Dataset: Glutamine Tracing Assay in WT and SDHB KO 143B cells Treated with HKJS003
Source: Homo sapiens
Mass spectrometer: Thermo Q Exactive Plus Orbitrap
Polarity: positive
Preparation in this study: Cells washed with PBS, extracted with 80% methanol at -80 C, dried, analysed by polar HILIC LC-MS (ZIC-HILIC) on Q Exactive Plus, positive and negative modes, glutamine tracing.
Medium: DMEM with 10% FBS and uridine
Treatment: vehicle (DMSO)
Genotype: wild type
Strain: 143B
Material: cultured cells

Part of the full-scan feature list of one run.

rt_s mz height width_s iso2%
548 94.046 8.5e4 68 -
548 107.061 8.1e4 105 -
548 222.116 7.0e4 30 -
548 194.033 5.6e4 9 -
548 158.158 5.4e4 14 -
548 234.185 5.3e4 58 -
548 170.058 5.0e4 13 -
548 140.071 4.8e4 9 -
549 819.125 1.4e5 9 -
549 97.042 1.4e5 10 -
549 234.025 1.4e5 17 -
549 112.051 1.0e5 19 -
549 109.029 9.3e4 10 -
549 133.105 8.3e4 35 -
549 572.068 5.6e4 10 -
549 211.169 5.1e4 10 -
549 101.060 4.5e4 11 -
551 187.079 2.1e5 10 -
551 407.166 1.6e5 7 -
551 97.029 1.6e5 13 -
551 809.012 1.2e5 10 -
551 127.052 1.1e5 10 -
551 167.082 7.0e4 84 -
551 251.201 4.9e4 10 -
552 126.055 3.1e5 10 -
552 214.091 3.0e5 27 -
552 169.063 2.4e5 10 -
552 98.061 1.7e5 36 -
552 325.056 1.7e5 14 -
552 250.130 1.5e5 11 -
552 74.095 1.5e5 10 -
552 387.153 1.2e5 10 -
552 127.039 1.1e5 9 -
552 450.067 1.1e5 13 -
552 616.152 1.1e5 11 -
552 408.163 1.0e5 9 -
552 150.128 6.3e4 79 -
552 99.057 6.0e4 7 -
552 167.118 5.8e4 6 -
552 221.074 4.5e4 19 -
552 166.098 4.3e4 16 -
552 131.082 4.2e4 22 -
553 194.085 1.3e5 33 -
553 757.089 1.0e5 13 -
553 324.059 8.8e4 11 -
553 113.048 7.7e4 7 -
553 646.044 7.5e4 10 -
553 214.099 6.0e4 19 -
553 202.108 5.7e4 10 -
553 283.130 5.4e4 16 -
553 82.014 4.8e4 23 -
555 184.067 3.1e5 6 -
555 260.053 2.0e5 12 -
555 426.991 7.0e4 16 -
555 212.085 4.8e4 7 -
556 91.055 7.0e4 9 -
556 394.353 6.1e4 71 -
556 261.078 6.0e4 7 -
556 376.054 5.9e4 10 -
556 131.165 5.5e4 14 -
556 128.082 4.8e4 45 -
558 288.147 1.4e5 13 -
558 130.154 1.1e5 20 -
558 652.053 1.0e5 10 -
558 276.119 5.8e4 13 -
558 115.070 4.0e4 16 -
558 284.127 3.9e4 6 -
559 214.969 9.6e4 12 -
559 262.103 7.7e4 26 -
559 191.066 6.2e4 12 -
559 158.081 6.0e4 23 -
559 166.046 3.4e4 7 -
561 241.031 1.8e5 12 -
561 256.068 7.0e4 9 -
561 279.686 6.6e4 17 -
561 207.059 4.4e4 13 -
561 163.123 3.9e4 12 -
562 275.171 2.3e5 12 -
562 231.098 2.2e5 13 -
562 196.010 1.6e5 10 -
562 284.033 9.7e4 12 -
562 335.090 9.5e4 16 -
562 130.155 8.6e4 7 -
562 235.093 7.4e4 17 -
562 180.138 5.1e4 7 -
562 365.105 5.0e4 9 -
564 280.150 3.3e5 12 -
564 156.991 2.9e5 30 -
564 304.138 2.4e5 10 -
564 283.153 1.5e5 12 -
564 315.095 1.3e5 7 -
564 321.103 9.3e4 9 -
564 259.129 8.9e4 13 -
564 336.087 7.8e4 13 -
564 278.136 6.6e4 9 -
564 139.988 5.6e4 32 -
564 125.096 5.0e4 52 -
564 157.074 4.1e4 12 -
565 250.051 2.1e5 9 -
565 284.172 1.8e5 9 -
